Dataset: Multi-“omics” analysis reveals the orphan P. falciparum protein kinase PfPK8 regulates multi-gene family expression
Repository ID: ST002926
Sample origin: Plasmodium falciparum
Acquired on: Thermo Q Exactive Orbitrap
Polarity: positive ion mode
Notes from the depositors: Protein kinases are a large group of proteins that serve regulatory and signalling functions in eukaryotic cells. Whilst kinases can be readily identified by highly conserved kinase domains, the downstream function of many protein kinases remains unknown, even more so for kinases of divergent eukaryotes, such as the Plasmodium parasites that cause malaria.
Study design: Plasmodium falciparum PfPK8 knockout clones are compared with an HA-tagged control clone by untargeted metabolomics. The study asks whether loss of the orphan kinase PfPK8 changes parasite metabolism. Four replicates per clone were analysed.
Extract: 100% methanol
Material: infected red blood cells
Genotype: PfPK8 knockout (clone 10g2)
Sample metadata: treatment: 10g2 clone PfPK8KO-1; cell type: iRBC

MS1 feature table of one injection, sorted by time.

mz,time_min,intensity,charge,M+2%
90.730,3.67,1.2e5,-,-
197.637,3.67,1.1e5,-,-
600.505,3.68,1.2e6,-,-
748.519,3.68,1.1e6,-,-
781.577,3.68,9.5e5,-,-
597.486,3.68,7.9e5,-,-
626.522,3.68,4.4e5,-,-
590.522,3.68,3.6e5,-,-
795.515,3.68,3.0e5,-,-
653.550,3.68,2.9e5,-,-
90.393,3.68,2.0e5,-,-
87.616,3.70,1.1e6,-,-
772.519,3.70,9.0e5,-,-
549.487,3.70,8.0e5,1,-
563.503,3.70,6.2e5,1,-
87.727,3.70,5.3e5,-,-
746.504,3.70,4.6e5,-,-
623.503,3.70,3.5e5,1,-
804.570,3.70,3.4e5,-,-
844.598,3.70,3.4e5,-,-
86.171,3.70,1.1e5,-,-
574.490,3.72,7.6e5,-,-
761.520,3.72,7.5e5,-,-
736.512,3.72,5.1e5,-,-
824.544,3.72,2.4e5,-,-
591.534,3.73,6.7e5,1,-
1026.769,3.73,5.8e5,-,-
88.287,3.73,3.7e5,-,-
721.500,3.73,3.6e5,1,-
1000.755,3.73,3.4e5,-,-
1028.787,3.75,1.0e6,1,-
808.512,3.75,7.5e5,1,-
834.526,3.75,5.7e5,-,-
90.282,3.75,5.3e5,-,-
87.392,3.75,4.6e5,-,-
798.532,3.75,4.5e5,-,-
1033.820,3.75,4.1e5,-,-
1073.308,3.75,4.0e5,-,-
782.496,3.75,3.9e5,-,-
826.557,3.75,3.2e5,-,-
92.690,3.75,2.9e5,-,-
603.583,3.75,1.5e5,-,-
628.537,3.76,4.6e5,-,-
903.576,3.76,4.1e5,-,-
927.270,3.76,4.1e5,-,-
87.168,3.76,1.2e5,-,-
1004.786,3.78,9.0e5,1,-
1054.801,3.78,4.3e5,1,-
1058.830,3.78,3.4e5,-,-
861.548,3.78,3.0e5,-,-
868.589,3.78,2.9e5,-,-
1016.787,3.78,1.5e5,-,-
92.949,3.78,1.3e5,-,-
1030.804,3.79,1.3e6,1,56
850.257,3.79,1.2e6,1,69
1002.771,3.79,8.2e5,1,-
1056.816,3.79,5.2e5,-,-
558.509,3.79,4.0e5,-,-
580.493,3.79,3.6e5,-,-
820.167,3.79,3.6e5,-,-
619.526,3.79,3.3e5,-,-
894.187,3.79,3.3e5,-,-
1027.774,3.79,3.0e5,-,-
822.164,3.79,2.8e5,-,-
87.503,3.79,1.6e5,-,-
630.509,3.81,1.2e6,1,-
774.256,3.81,1.1e6,-,-
622.541,3.81,1.0e6,1,-
904.590,3.81,9.9e5,1,-
925.273,3.81,8.8e5,1,-
902.574,3.81,7.2e5,-,-
998.291,3.81,7.2e5,1,74
876.559,3.81,6.7e5,1,-
746.150,3.81,6.1e5,-,-
1072.308,3.81,5.5e5,-,-
1133.290,3.81,5.3e5,-,-
863.565,3.81,4.4e5,-,-
922.289,3.81,4.2e5,1,-
583.513,3.81,4.2e5,-,-
759.223,3.81,4.1e5,-,-
1052.787,3.81,3.3e5,-,-
642.209,3.81,3.3e5,-,-
748.148,3.81,3.0e5,-,-
92.802,3.81,2.3e5,-,-
90.058,3.81,1.8e5,-,-
92.913,3.81,1.5e5,-,-
628.197,3.82,1.3e6,1,49
656.525,3.82,1.3e6,1,-
703.217,3.82,1.2e6,1,-
684.203,3.82,1.0e6,-,-
606.508,3.82,9.9e5,1,-
848.272,3.82,9.5e5,1,-
924.274,3.82,9.3e5,-,-
1131.299,3.82,8.9e5,-,-
682.540,3.82,8.5e5,1,-
596.526,3.82,7.7e5,-,-
281.051,3.82,7.3e5,-,-
124.087,3.82,6.7e5,-,-
865.578,3.82,6.1e5,1,-
648.556,3.82,5.4e5,-,-
758.497,3.82,4.9e5,-,-
594.511,3.82,4.4e5,-,-
556.175,3.82,4.3e5,-,-
92.691,3.82,4.0e5,-,-
900.798,3.82,3.8e5,-,-
595.524,3.82,3.7e5,-,-
850.544,3.82,3.7e5,-,-
1210.811,3.82,3.4e5,-,-
586.540,3.84,1.3e6,-,-
1194.816,3.84,1.3e6,1,44
680.471,3.84,8.6e5,-,-
681.480,3.84,7.7e5,-,-
685.203,3.84,7.7e5,-,-
1060.273,3.84,4.9e5,-,-
299.062,3.84,4.6e5,-,-
870.753,3.84,4.5e5,-,-
646.613,3.84,4.1e5,-,-
654.511,3.84,3.2e5,-,-
664.585,3.85,1.3e6,1,-
980.276,3.85,9.3e5,-,-
337.273,3.85,8.4e5,-,-
872.769,3.85,6.7e5,-,-
568.192,3.85,5.7e5,-,-
654.564,3.85,5.5e5,-,-
479.179,3.85,5.2e5,-,-
646.541,3.85,5.1e5,-,-
445.120,3.85,4.6e5,-,-
402.268,3.85,4.4e5,-,-
894.753,3.85,4.3e5,-,-
876.799,3.85,4.0e5,-,-
311.258,3.85,3.8e5,-,-
223.053,3.85,2.7e5,-,-
224.064,3.85,2.4e5,-,-
582.508,3.87,1.1e6,-,-
663.453,3.87,1.1e6,1,-
1132.296,3.87,9.9e5,-,-
775.256,3.87,9.3e5,-,-
907.258,3.87,9.2e5,-,-
685.559,3.87,8.7e5,-,-
100.075,3.87,6.6e5,-,-
758.222,3.87,6.0e5,-,-
896.768,3.87,6.0e5,-,-
429.373,3.87,6.0e5,-,-
372.101,3.87,4.8e5,-,-
388.305,3.87,4.7e5,-,-
617.514,3.87,4.6e5,-,-
521.118,3.88,1.1e6,-,-
648.629,3.88,9.9e5,-,-
513.319,3.88,8.3e5,-,-
1054.298,3.88,7.1e5,-,-
898.783,3.88,6.7e5,-,-
874.784,3.88,6.0e5,-,-
1206.312,3.88,5.9e5,-,-
1233.094,3.88,5.9e5,-,-
554.174,3.90,1.2e6,-,-
1130.301,3.90,9.1e5,-,-
906.258,3.90,8.7e5,-,-
555.177,3.90,6.8e5,-,-
620.526,3.90,6.6e5,-,-
374.290,3.90,6.4e5,-,-
87.287,3.90,6.2e5,-,-
478.178,3.91,1.1e6,-,-
87.735,3.91,9.7e5,-,-
299.258,3.91,6.9e5,-,-
87.063,3.91,6.7e5,-,-
502.316,3.91,3.6e5,-,-
511.303,3.91,3.5e5,-,-
416.336,3.91,2.0e5,-,-
355.069,3.93,1.1e6,-,-
981.277,3.93,9.4e5,-,-
1059.276,3.93,8.8e5,-,-
1055.296,3.93,7.4e5,-,-
463.130,3.93,6.1e5,-,-
823.601,3.93,6.1e5,-,-
248.059,3.93,4.2e5,-,-
649.632,3.93,2.8e5,-,-
429.089,3.94,9.3e5,-,-
485.287,3.94,8.7e5,-,-
89.954,3.94,8.0e5,-,-
830.568,3.94,7.6e5,-,-
360.274,3.94,7.6e5,-,-
832.240,3.94,7.5e5,-,-
538.520,3.94,6.1e5,-,-
447.383,3.94,3.3e5,-,-
494.173,3.94,3.2e5,-,-
453.845,3.96,9.6e5,-,-
389.112,3.96,8.8e5,-,-
86.728,3.96,7.5e5,-,-
346.258,3.96,7.0e5,-,-
287.221,3.98,8.6e5,-,-
522.118,3.98,4.4e5,-,-
276.727,3.98,3.7e5,-,-
301.237,3.98,2.6e5,-,-
92.733,3.98,2.3e5,-,-
87.287,3.99,1.3e6,-,-
87.063,3.99,1.1e6,-,-
90.066,3.99,6.1e5,-,-
838.626,4.01,1.2e6,-,-
822.600,4.01,1.2e6,-,-
86.728,4.01,8.5e5,-,-
